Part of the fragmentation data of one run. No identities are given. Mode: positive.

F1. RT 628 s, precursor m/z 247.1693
89.0581	10
107.0986	32
121.1627	3
124.1158	7
125.1194	11
135.0895	8
137.1032	2
149.1835	11
151.1041	3
163.2092	13
175.2003	8
177.0719	67
187.1167	7
189.2262	9
191.2366	86
201.2402	7
203.1418	10
205.2304	7
211.1082	2
219.2389	7
229.1524	100
229.8832	2

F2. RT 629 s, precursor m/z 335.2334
89.0892	19
109.1412	5
123.1494	16
133.1622	19
135.1334	4
155.1117	5
195.1175	62
223.2225	5
229.1934	17
233.1630	17
261.2797	4
265.1362	14
277.2823	9
281.3074	5
289.2962	7
291.3112	7
293.2422	8
299.3362	14
303.3257	12
307.1975	5
317.2664	100
318.1659	6

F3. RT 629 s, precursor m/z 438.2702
102.0917	5
105.8847	3
199.1705	7
210.1859	4
211.1889	9
227.2007	10
291.1959	5
298.2010	10
308.1976	23
309.2006	57
338.2330	21
362.7382	3
374.2422	5
375.2478	48
376.8008	3
385.3344	3
386.3150	15
392.2550	5
393.2585	100
403.3434	6
404.3201	5
425.2650	3

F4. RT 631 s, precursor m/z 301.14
135.1485	11
151.1903	7
179.1937	11
187.1936	26
189.2227	8
201.1668	14
203.1983	12
217.1669	11
227.1153	10
229.1465	6
231.2263	8
240.2269	50
241.2144	11
243.0982	18
245.2330	22
255.1637	23
257.2455	7
259.2863	15
265.2271	10
273.1678	9
283.1880	100
284.1681	21

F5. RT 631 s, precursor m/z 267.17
98.9841	100
109.1013	4
123.1171	3
155.0471	15
209.1904	5
211.1100	6
225.2219	3
249.1858	2
249.2220	3

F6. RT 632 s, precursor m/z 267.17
98.9991	10
109.1398	3
123.1374	2
151.1408	2
155.0548	23
183.0670	2
209.1878	7
211.1113	100
221.1672	3
225.1964	2
231.2016	10
235.1198	7
249.2299	24

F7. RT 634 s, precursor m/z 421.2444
235.1196	4
236.1273	3
253.1302	3
281.2445	4
291.1947	39
320.1854	2
321.1446	3
337.1859	3
375.2525	15
376.2602	100

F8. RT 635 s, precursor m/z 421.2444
235.0917	3
319.1762	100
320.1934	2
337.1425	20
375.2354	9
376.2523	23
403.3166	4

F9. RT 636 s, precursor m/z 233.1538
107.0726	21
121.1599	11
125.1565	3
133.1344	2
135.0730	68
137.1559	12
145.1853	4
149.1322	61
159.0647	4
161.1415	5
163.1473	72
165.2117	3
173.1914	4
177.1586	63
187.1965	9
189.2293	15
191.2079	42
205.2241	29
215.1599	100
216.1580	3

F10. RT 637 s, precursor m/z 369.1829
149.0477	4
247.1170	19
313.1151	100
351.1918	13

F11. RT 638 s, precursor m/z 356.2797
227.1218	100
234.1576	4
300.1360	6
310.2918	2
311.3408	3
320.2786	8
321.2327	5
337.6678	3
338.4191	17
339.2452	68

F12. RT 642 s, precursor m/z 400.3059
98.9843	14
101.0962	15
102.0994	8
121.0646	9
124.9998	7
143.0106	25
153.1437	4
159.1943	4
199.0733	100
200.0770	48
226.8302	4
243.1006	5
271.1555	25
299.1619	9
300.1633	15
341.2049	5
344.1375	6

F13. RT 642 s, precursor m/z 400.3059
199.1035	4
200.1823	2
299.2026	17
300.1659	24
383.2849	100

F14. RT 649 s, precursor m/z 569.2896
135.0437	25
159.0982	3
173.1307	3
191.1649	2
265.1462	13
283.0886	5
285.1494	44
325.1832	47
327.2806	22
457.2965	4
486.3213	8
497.1279	15
498.0826	5
509.5330	2
511.5123	3
537.5053	2
551.5024	8
552.3463	7
557.6158	2
560.4038	100
561.4707	3

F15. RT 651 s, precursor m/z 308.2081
109.1245	4
115.0049	6
135.1088	4
151.1568	6
161.1064	3
173.2152	3
193.1472	4
199.2374	3
207.1832	3
209.2687	3
221.1183	65
231.2397	3
235.1629	4
249.2644	4
251.2645	4
253.1637	100
263.2261	9
273.2566	13
277.1391	48
281.2841	3
291.2188	51
292.2842	3

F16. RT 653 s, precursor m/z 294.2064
136.0762	3
161.0965	17
165.0549	4
175.1118	5
203.1070	42
221.1176	100
276.2313	2
277.1822	2
277.2162	3
294.2083	4

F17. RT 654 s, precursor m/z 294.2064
221.1209	87
277.1797	100

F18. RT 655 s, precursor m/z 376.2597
99.0667	9
209.2122	17
241.1492	10
259.0780	15
274.2690	27
275.2676	11
291.2696	23
292.1842	36
293.1850	98
302.2322	53
306.2768	20
313.3695	5
315.3109	7
316.3725	7
317.3729	6
318.3113	14
331.3585	5
334.2526	5
341.2682	11
357.2782	14
358.3140	100
359.2476	41

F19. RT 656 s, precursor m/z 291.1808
89.0921	7
123.1509	3
149.1421	11
151.1168	43
169.1738	29
175.1964	4
177.1691	4
179.0581	24
191.2146	3
193.1730	4
203.2034	4
207.1809	3
221.1613	9
233.1952	7
235.0994	72
245.2380	9
247.2642	4
249.2606	4
255.2909	4
263.2895	5
273.2324	100
274.2732	4

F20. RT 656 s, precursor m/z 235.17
109.1272	4
111.0766	9
113.0523	24
123.0640	12
133.1681	3
135.0846	46
137.0810	12
147.1933	6
149.0348	10
151.0675	43
161.1028	16
165.1072	68
167.0615	5
175.0742	22
177.1965	8
179.0374	56
189.1742	24
191.2300	4
193.1283	17
199.2251	3
207.1740	15
217.1573	100

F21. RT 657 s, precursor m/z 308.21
109.1121	5
115.1023	6
137.1269	6
150.1165	5
163.1987	5
165.1932	5
193.2274	9
207.2092	45
210.1326	5
220.2050	6
221.1765	9
224.1743	19
232.2215	8
252.0737	22
253.1619	20
263.1854	9
272.2462	18
273.2706	14
277.2589	13
280.2198	6
290.1805	100
291.2738	97

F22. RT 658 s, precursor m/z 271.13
89.0931	34
121.0982	10
123.1497	6
133.1267	35
135.1755	4
137.1117	6
147.0929	6
149.0701	14
165.0993	91
177.1073	35
183.2027	19
197.2138	9
201.1893	9
209.0638	60
211.1848	8
215.1274	24
225.1766	8
227.2110	17
229.2729	9
235.1704	23
243.2373	15
253.2376	100

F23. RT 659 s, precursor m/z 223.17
137.0598	1
139.0758	2
153.0915	3
167.1070	2
195.1028	1
207.0330	1
223.1697	100

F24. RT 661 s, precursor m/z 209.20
97.1255	2
121.0630	19
123.1269	7
135.0737	9
137.1712	4
139.0509	10
149.0013	69
151.1156	6
153.1745	8
163.1274	6
167.1380	35
181.0736	5
191.0692	100

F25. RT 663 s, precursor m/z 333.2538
123.0529	5
135.1432	8
149.0220	23
151.1919	7
165.1983	8
183.1545	11
189.1044	15
193.1203	6
203.1532	5
207.2646	4
211.1098	10
233.1198	19
255.2330	6
259.2091	10
269.2609	5
273.2699	8
275.2568	6
277.2205	6
287.2187	20
297.3177	4
305.2553	13
315.2151	100

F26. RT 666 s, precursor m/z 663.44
551.3865	3
603.4229	88
607.4061	10
646.3946	100
654.9874	3

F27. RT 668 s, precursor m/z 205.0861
135.1190	17
149.0353	100
163.1828	11

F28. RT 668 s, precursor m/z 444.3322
121.0650	36
133.0862	55
147.0807	7
165.0913	54
177.1126	11
209.1177	24
227.1284	7
233.1904	18
271.1544	6
277.2167	32
307.2638	7
315.1806	100
321.2435	3
324.2615	4
325.2738	4
427.3058	9

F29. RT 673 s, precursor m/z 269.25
95.1212	7
99.1380	5
109.0968	33
123.1092	33
125.1655	3
127.1100	33
137.1405	23
149.0768	6
151.1206	8
163.1568	14
165.2104	6
177.1724	11
191.1729	16
193.2096	5
207.1901	6
209.1947	3
213.1288	4
223.2354	5
225.2273	10
233.2193	100
233.8205	4
251.2013	74

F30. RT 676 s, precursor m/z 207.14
97.1181	3
105.0737	2
107.1351	4
119.1279	24
123.1465	73
137.1301	56
139.1266	3
147.0954	8
149.1678	30
161.1987	21
163.1793	18
165.2055	15
189.2426	100
192.2216	3

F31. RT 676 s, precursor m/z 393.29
123.0806	2
149.0600	10
261.1463	3
291.1879	4
307.1865	5
308.1981	33
309.2009	100
333.2403	7
337.0234	12
374.2436	3
375.2479	69

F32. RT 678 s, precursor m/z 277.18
95.0854	3
109.1011	5
135.0807	7
137.0963	4
149.0600	24
149.0965	4
155.1071	21
163.0755	2
165.0546	3
165.0914	18
175.1122	3
179.0704	4
193.0862	6
203.1071	3
219.1383	5
221.1177	23
231.1745	6
233.1905	18
249.1472	3
259.1697	25
259.2063	6
277.1798	100

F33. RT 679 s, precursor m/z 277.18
123.1327	6
135.1410	6
147.0870	8
149.0134	24
151.1581	14
155.1173	41
161.1446	8
163.1744	5
165.1161	29
179.1703	8
191.0949	6
193.1698	9
203.1125	13
207.1885	7
209.1942	8
217.1137	6
219.1327	31
221.1076	77
231.1696	9
233.1793	20
235.2855	7
259.1725	100

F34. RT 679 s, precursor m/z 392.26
207.1140	5
223.1284	3
224.1161	2
290.1820	3
306.1819	22
307.1850	66
308.1880	100
364.2540	2
374.2449	23

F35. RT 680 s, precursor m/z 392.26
289.1863	3
290.2041	5
306.2888	3
307.2156	13
308.2072	23
374.2642	100
375.0071	3

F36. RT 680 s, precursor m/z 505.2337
92.9505	3
105.0699	100
111.0423	4
119.0490	8
124.1336	3
128.0583	3
130.1586	5
144.0411	3
155.0658	3
160.9703	3
182.7966	3
196.8956	3
227.2014	23
230.9213	3
239.1627	4
251.9369	3
281.8258	3
393.2824	17
393.6609	3
407.2549	3
425.4543	3
467.3492	18

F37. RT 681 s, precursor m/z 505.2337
227.1928	23
245.1199	15
291.3210	10
375.0569	14
383.2470	14
392.2962	12
393.3632	41
399.2006	12
444.4161	8
445.4533	16
446.3862	11
447.3795	32
448.2567	10
449.2464	18
459.2312	12
467.4309	84
468.5047	8
469.3864	28
487.3239	100
488.2575	25
496.1503	12
496.9895	29

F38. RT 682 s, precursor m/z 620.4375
121.0650	21
131.0705	6
133.0862	100
147.0807	14
149.0965	5
163.1123	3
165.0914	33
167.1069	4
175.0969	4
177.1125	26
191.1070	6
209.1177	13
211.1331	4
221.1392	4
233.1905	48
259.2059	7
275.2376	3
277.2167	92
303.2328	3
321.2431	9
491.2869	5
603.4110	4

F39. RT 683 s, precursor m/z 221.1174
133.0652	1
135.0807	1
137.0601	2
147.0807	4
149.0966	1
151.0757	5
161.0967	3
165.0550	43
165.0916	4
175.1120	3
179.1071	33
193.1228	4
203.1072	3
203.1436	4
221.1178	100

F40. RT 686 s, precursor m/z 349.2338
89.0964	5
123.1130	12
133.1160	6
149.1568	6
177.1982	4
179.2204	4
195.1180	14
205.1690	4
233.1653	6
243.2970	8
247.1904	7
249.2353	10
279.1833	17
289.2246	4
291.2448	10
293.3621	9
303.3224	15
307.2822	5
313.3135	11
321.3251	6
331.2923	100
332.1207	8

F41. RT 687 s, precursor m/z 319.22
137.1329	2
149.0602	4
165.0915	3
167.0681	3
179.0682	5
221.1516	100
249.1465	63
261.1855	2
291.2301	6
301.2168	2

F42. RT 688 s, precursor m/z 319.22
137.1583	5
149.0823	5
179.1500	5
191.2147	2
197.1492	15
207.1000	7
217.2355	3
221.2409	29
249.1851	100
261.2263	2
263.2531	17
273.3108	3
283.1871	2
291.2504	8
301.2474	35
302.2709	2

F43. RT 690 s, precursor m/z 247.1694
107.0856	1
125.0963	4
135.0807	3
149.0600	7
149.0964	4
151.0755	1
159.0806	1
163.0757	3
163.1121	6
173.0967	3
175.1120	3
177.0914	29
187.1122	2
189.1277	1
191.1071	16
200.1202	1
201.1280	6
203.1437	4
205.1231	1
219.1384	2
229.1593	14
247.1698	100

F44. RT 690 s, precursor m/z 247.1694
89.1078	9
107.0785	40
109.1483	2
121.1494	3
125.1237	15
135.1575	5
149.1235	19
151.1321	5
163.1523	12
175.1182	6
177.1363	84
185.1845	2
187.2191	2
189.1943	8
191.2177	91
201.1135	6
203.2103	11
205.2018	8
219.1842	8
229.1687	100
230.1286	2

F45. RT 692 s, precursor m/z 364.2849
113.1237	6
123.0898	9
208.0114	5
210.1255	7
238.2585	4
261.3186	6
262.2613	9
280.2763	6
294.1543	8
301.0517	7
304.3235	14
306.1426	20
307.2793	6
308.3341	11
319.2986	17
326.3006	7
328.2945	5
332.3759	10
334.3718	6
336.3293	12
346.3353	100
347.3853	89

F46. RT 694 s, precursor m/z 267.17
98.9990	10
109.0703	2
123.1265	2
155.0385	23
165.1118	2
209.2068	7
211.0813	100
231.1967	9
249.2063	22

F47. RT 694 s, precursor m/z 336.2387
95.0857	48
96.0647	26
119.0865	36
122.0543	100
123.1174	45
133.0868	38
136.0523	26
138.8559	26
180.9774	29
195.8504	28
234.1541	45
264.1580	42
266.1825	47
279.1666	26
318.1827	39
318.2416	51

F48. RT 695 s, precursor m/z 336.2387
122.0696	8
133.1272	6
134.1387	6
195.1082	19
196.1669	21
213.1509	6
222.2519	7
230.1395	14
234.2208	9
252.1221	7
264.2708	13
280.3177	14
281.1823	7
290.3232	17
291.2837	29
292.2935	6
300.1482	6
301.2545	15
304.2324	28
308.3422	6
318.3164	100
319.2524	38

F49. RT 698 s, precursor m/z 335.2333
89.1211	27
119.0553	8
123.1584	15
133.1005	21
149.0826	7
151.1224	6
177.1854	23
195.1475	79
211.1524	5
217.1451	6
229.2173	32
233.1198	7
247.2471	6
265.2135	34
273.2077	8
277.2767	10
289.3459	9
293.2997	7
299.3349	15
303.2447	36
317.2260	100
318.1139	10

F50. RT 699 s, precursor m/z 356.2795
227.1256	100
233.1938	3
234.1836	5
288.2822	2
300.2309	2
310.3861	2
320.2839	8
321.2106	5
339.2887	61

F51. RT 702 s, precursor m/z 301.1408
149.1017	19
173.0790	8
179.1239	10
187.1298	25
189.1446	8
201.2483	16
203.2264	10
213.1421	9
217.2244	15
227.2211	10
229.2712	8
231.1977	13
240.2263	10
241.1143	9
243.2197	14
245.2011	15
255.1874	28
257.2381	8
259.1761	8
273.3134	10
283.1953	100
284.2917	17

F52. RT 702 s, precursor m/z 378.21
97.1143	18
99.1341	12
101.1384	12
111.1114	9
113.1259	15
115.1129	13
123.1515	12
235.2346	10
279.2513	7
290.2369	8
294.2734	13
302.2525	6
303.3767	17
304.2881	33
320.3790	8
332.3630	12
342.2105	7
343.3569	10
346.2084	15
359.2378	11
360.3351	100
361.2725	65

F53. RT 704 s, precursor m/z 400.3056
98.9838	14
100.1387	5
101.0959	19
102.0993	8
121.0651	13
124.9998	7
133.0849	8
143.0107	28
165.0911	11
167.8333	5
184.9969	6
199.0733	100
200.0769	56
205.8395	5
271.1539	28
287.0690	13
288.0730	9
299.1638	9
300.1658	25
343.1303	17
344.1340	58

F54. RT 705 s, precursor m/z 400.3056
199.0830	5
299.1925	13
300.1891	22
344.2023	7
382.2764	4
383.3161	100

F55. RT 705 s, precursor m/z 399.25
98.9840	5
101.0960	11
124.9999	3
143.0106	15
199.0733	100
225.0899	2
243.0996	4
287.0688	7
299.1623	30
343.1309	57

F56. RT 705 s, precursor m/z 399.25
199.0723	16
299.1672	100
343.1577	24

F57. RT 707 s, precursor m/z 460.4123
140.1344	11
321.2755	30
348.3026	100
442.1906	2
443.3047	4

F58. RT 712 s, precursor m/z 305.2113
95.0854	11
99.0440	14
107.0854	9
109.1012	15
121.1014	20
123.0806	11
123.1170	100
127.0756	16
135.0808	9
137.0963	11
137.1327	17
149.0600	46
155.1433	16
165.0914	11
165.1277	21
177.0913	16
183.1382	23
203.1437	13
212.2378	13
245.1921	11
287.2010	20
305.2115	91

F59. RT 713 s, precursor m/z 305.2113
121.1559	7
123.1413	44
127.1177	8
149.1726	11
151.1874	9
163.1257	6
165.1570	26
177.2224	6
179.1631	4
183.1625	72
191.2388	6
193.0916	5
217.1999	4
221.1182	7
231.2347	5
247.2273	6
249.2669	6
259.2755	7
269.3132	6
277.2854	5
287.2603	100
288.3342	4

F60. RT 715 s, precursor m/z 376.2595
157.0909	9
209.0994	8
234.1521	6
241.1872	6
259.2519	10
260.2646	8
274.2993	29
275.2251	15
291.2366	41
292.2267	50
293.2185	83
302.1472	49
306.1549	22
313.2614	7
318.1269	14
319.1704	7
331.3307	9
333.3571	10
341.2844	21
357.3733	13
358.3096	100
359.2032	68

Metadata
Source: Homo sapiens
Instrument: LTQ Orbitrap Velos
Preparation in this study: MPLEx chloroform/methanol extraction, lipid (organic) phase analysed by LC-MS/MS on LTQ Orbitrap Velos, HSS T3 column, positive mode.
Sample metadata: time: 36 h; treatment: mock infection; material: primary human microvascular endothelial cells; method: lipidomics, positive mode, HSS T3 column, LTQ Orbitrap Velos; extract: MPLEx chloroform phase (lipids)
Dataset: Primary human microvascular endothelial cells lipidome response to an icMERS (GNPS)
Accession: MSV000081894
